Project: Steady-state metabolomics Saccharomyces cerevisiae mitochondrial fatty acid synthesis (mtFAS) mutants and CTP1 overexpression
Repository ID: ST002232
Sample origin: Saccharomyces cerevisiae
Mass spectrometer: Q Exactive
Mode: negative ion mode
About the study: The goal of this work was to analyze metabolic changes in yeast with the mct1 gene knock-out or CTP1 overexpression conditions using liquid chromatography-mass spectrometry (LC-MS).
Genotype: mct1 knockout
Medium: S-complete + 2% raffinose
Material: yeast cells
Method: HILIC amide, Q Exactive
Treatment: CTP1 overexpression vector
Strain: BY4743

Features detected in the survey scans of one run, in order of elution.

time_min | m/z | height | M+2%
4.40 | 226.093 | 1.8e6 | -
4.40 | 145.016 | 1.4e6 | -
4.41 | 183.068 | 9.9e6 | -
4.41 | 110.036 | 6.3e6 | -
4.41 | 199.074 | 3.6e6 | -
4.41 | 131.041 | 3.2e6 | -
4.41 | 145.060 | 1.3e6 | -
4.41 | 506.325 | 4.6e6 | -
4.42 | 130.029 | 1.3e6 | -
4.44 | 151.063 | 2.1e6 | -
4.44 | 144.044 | 2.6e6 | -
4.44 | 172.071 | 2.6e6 | -
4.44 | 141.021 | 2.1e6 | -
4.44 | 187.082 | 1.9e6 | -
4.44 | 129.034 | 1.6e6 | -
4.44 | 171.032 | 1.5e6 | -
4.45 | 247.014 | 7.7e6 | -
4.45 | 135.895 | 6.7e6 | -
4.45 | 132.868 | 4.3e6 | -
4.45 | 132.901 | 3.4e6 | -
4.45 | 135.971 | 2.6e6 | -
4.45 | 249.011 | 2.5e6 | -
4.45 | 137.987 | 1.5e6 | -
4.46 | 725.425 | 1.5e6 | -
4.47 | 150.056 | 2.4e6 | -
4.48 | 107.038 | 4.6e6 | -
4.48 | 82.030 | 3.6e6 | -
4.48 | 140.002 | 2.1e6 | -
4.48 | 121.028 | 1.9e6 | -
4.49 | 82.041 | 3.7e6 | -
4.50 | 559.318 | 1.7e6 | -
4.51 | 243.064 | 1.0e7 | -
4.51 | 245.061 | 3.4e6 | -
4.51 | 92.928 | 3.2e6 | -
4.51 | 94.925 | 2.5e6 | -
4.51 | 108.902 | 2.1e6 | -
4.51 | 110.899 | 1.8e6 | -
4.51 | 267.109 | 1.6e6 | -
4.51 | 82.041 | 3.5e6 | -
4.51 | 168.067 | 2.7e6 | -
4.51 | 137.892 | 2.0e6 | -
4.51 | 169.834 | 1.5e6 | -
4.51 | 252.082 | 1.3e6 | -
4.53 | 558.314 | 5.5e6 | -
4.55 | 134.899 | 2.3e6 | -
4.55 | 212.094 | 6.4e6 | -
4.55 | 82.041 | 5.1e6 | -
4.55 | 82.030 | 4.3e6 | -
4.55 | 117.021 | 3.5e6 | -
4.55 | 107.038 | 3.3e6 | -
4.55 | 255.100 | 2.5e6 | -
4.55 | 240.100 | 2.2e6 | -
4.55 | 94.041 | 2.0e6 | -
4.55 | 235.074 | 1.8e6 | -
4.55 | 214.093 | 1.4e6 | -
4.55 | 94.005 | 1.3e6 | -
4.56 | 210.079 | 8.1e6 | -
4.56 | 106.045 | 4.4e6 | -
4.56 | 108.040 | 2.7e6 | -
4.56 | 144.044 | 2.1e6 | -
4.56 | 140.002 | 1.7e6 | -
4.56 | 106.046 | 1.7e6 | -
4.56 | 133.056 | 1.4e6 | -
4.56 | 129.034 | 1.4e6 | -
4.56 | 92.029 | 1.4e6 | -
4.56 | 236.094 | 1.3e6 | -
4.59 | 135.895 | 4.9e6 | -
4.59 | 132.868 | 3.2e6 | -
4.59 | 197.808 | 1.6e6 | -
4.59 | 150.056 | 1.5e6 | -
4.59 | 169.834 | 1.4e6 | -
4.60 | 82.041 | 6.0e6 | -
4.61 | 121.028 | 2.3e6 | -
4.61 | 120.061 | 1.9e6 | -
4.62 | 141.021 | 2.1e6 | -
4.62 | 106.045 | 3.3e6 | -
4.62 | 197.083 | 3.0e6 | -
4.63 | 464.278 | 4.9e6 | -
4.63 | 731.028 | 3.7e6 | 40
4.63 | 265.121 | 1.4e6 | -
4.63 | 281.116 | 1.3e6 | -
4.64 | 200.094 | 7.2e6 | -
4.64 | 202.074 | 5.9e6 | -
4.64 | 174.079 | 5.9e6 | -
4.64 | 82.041 | 4.7e6 | -
4.64 | 216.089 | 4.6e6 | -
4.64 | 190.074 | 4.2e6 | -
4.64 | 223.074 | 3.9e6 | -
4.64 | 135.068 | 3.8e6 | -
4.64 | 266.116 | 3.5e6 | -
4.64 | 264.100 | 3.3e6 | -
4.64 | 82.030 | 3.1e6 | -
4.64 | 229.084 | 3.1e6 | -
4.64 | 243.100 | 2.9e6 | -
4.64 | 230.105 | 2.3e6 | -
4.64 | 278.116 | 2.3e6 | -
4.64 | 257.116 | 2.0e6 | -
4.64 | 226.085 | 1.9e6 | -
4.64 | 232.084 | 1.8e6 | -
4.64 | 268.095 | 1.7e6 | -
